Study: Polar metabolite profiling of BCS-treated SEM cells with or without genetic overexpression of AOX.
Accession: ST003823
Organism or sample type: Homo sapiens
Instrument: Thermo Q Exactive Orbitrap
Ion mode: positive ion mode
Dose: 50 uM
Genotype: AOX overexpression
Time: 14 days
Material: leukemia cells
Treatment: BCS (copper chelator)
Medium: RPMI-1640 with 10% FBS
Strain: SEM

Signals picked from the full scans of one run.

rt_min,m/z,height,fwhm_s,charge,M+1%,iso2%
11.03,291.046,4.6e4,9,-,-,-
11.03,254.086,4.4e4,12,-,-,-
11.03,441.064,4.2e4,6,-,-,-
11.05,365.080,5.8e5,15,1,15,-
11.05,160.075,8.3e4,47,-,-,-
11.05,260.196,5.6e4,15,-,-,-
11.05,489.083,5.2e4,34,-,-,-
11.05,366.064,4.9e4,17,-,-,-
11.05,677.085,4.0e4,14,-,-,-
11.05,611.019,3.9e4,12,-,-,-
11.08,589.041,1.6e5,17,-,-,-
11.08,759.966,1.3e5,23,1,38,19
11.10,627.943,2.3e5,21,1,32,17
11.10,567.966,1.2e5,21,-,-,-
11.10,753.961,1.0e5,18,-,-,-
11.10,567.058,9.9e4,12,-,-,-
11.10,507.961,5.6e4,14,-,-,-
11.13,589.006,2.8e5,14,1,32,17
11.13,546.998,1.5e5,15,1,25,-
11.13,139.018,1.2e5,57,-,-,-
11.13,746.093,1.0e5,12,-,-,-
11.13,97.028,9.0e4,14,-,-,-
11.13,97.991,8.6e4,29,-,-,-
11.13,911.998,6.5e4,12,-,-,-
11.13,586.973,6.0e4,17,-,-,-
11.13,525.028,4.8e4,11,-,-,-
11.15,508.040,8.2e4,14,-,-,-
11.15,97.026,5.6e4,14,-,-,-
11.15,648.067,5.5e4,11,-,-,-
11.15,589.949,4.4e4,34,-,-,-
11.15,156.101,3.9e4,383,-,-,-
11.18,382.076,1.1e5,20,-,-,-
11.18,123.099,4.3e4,173,-,-,-
11.18,649.925,3.9e4,20,-,-,-
11.20,176.037,6.2e4,11,-,-,-
11.23,391.042,2.6e5,14,1,15,-
11.23,348.068,2.5e5,23,1,10,-
11.23,551.951,1.4e5,24,1,35,-
11.23,426.988,4.6e4,20,-,-,-
11.23,429.038,4.4e4,27,-,-,-
11.26,364.063,7.9e4,11,-,-,-
11.26,538.083,5.7e4,9,-,-,-
11.26,266.087,5.4e4,49,-,-,-
11.26,281.098,4.4e4,35,-,-,-
11.28,177.050,3.7e5,11,-,-,-
11.28,134.044,3.3e5,9,-,-,-
11.28,303.046,2.7e5,18,1,11,-
11.28,395.997,6.2e4,11,-,-,-
11.28,159.040,5.9e4,9,-,-,-
11.28,706.001,3.8e4,15,-,-,-
11.31,199.032,3.6e5,9,-,-,-
11.31,175.180,9.5e4,26,-,-,-
11.31,343.038,6.4e4,9,-,-,-
11.36,319.112,1.1e5,12,-,-,-
11.36,568.092,4.0e4,12,-,-,-
11.38,362.117,4.8e5,11,1,15,-
11.38,375.112,1.3e5,12,-,-,-
11.38,309.039,5.3e4,144,-,-,-
11.38,330.028,4.9e4,28,-,-,-
11.41,252.992,2.0e5,26,-,-,-
11.41,529.986,9.9e4,17,-,-,-
11.41,744.077,6.1e4,12,-,-,-
11.41,484.127,3.9e4,31,-,-,-
11.43,597.997,5.6e4,20,-,-,-
11.43,482.995,5.2e4,25,-,-,-
11.43,88.039,4.3e4,20,-,-,-
11.43,451.117,4.0e4,15,-,-,-
11.46,343.052,5.9e5,11,1,14,9
11.46,631.165,3.3e5,8,1,28,-
11.46,470.078,2.4e5,12,1,15,-
11.46,175.144,1.4e5,15,-,-,-
11.46,287.086,1.1e5,11,-,-,-
11.46,408.159,7.8e4,9,-,-,-
11.46,158.044,5.0e4,12,-,-,-
11.46,196.982,3.8e4,26,-,-,-
11.49,363.149,2.0e5,9,-,-,-
11.49,366.148,4.9e4,8,-,-,-
11.49,187.000,4.0e4,14,-,-,-
11.51,181.008,2.4e5,28,-,-,-
11.54,232.042,4.4e4,43,-,-,-
11.56,147.076,4.5e5,6,-,-,-
11.56,132.065,3.3e5,6,-,-,-
11.56,231.097,2.4e5,6,-,-,-
11.56,249.107,2.4e5,6,-,-,-
11.56,505.068,2.4e5,5,-,-,-
11.56,258.109,2.3e5,6,-,-,-
11.56,216.086,1.9e5,6,-,-,-
11.56,84.044,1.6e5,14,-,-,-
11.56,133.060,1.3e5,6,-,-,-
11.56,278.086,1.2e5,8,-,-,-
11.56,247.092,1.1e5,8,-,-,-
11.56,404.023,1.1e5,17,-,-,-
11.56,290.145,9.9e4,11,-,-,-
11.56,185.092,7.8e4,6,-,-,-
11.56,617.692,6.1e4,17,-,-,-
11.56,221.003,5.2e4,18,-,-,-
11.56,263.087,5.0e4,12,-,-,-
11.61,617.942,1.5e5,15,-,-,-
11.64,188.175,5.4e5,43,1,11,-
11.64,146.165,2.2e5,35,-,-,-
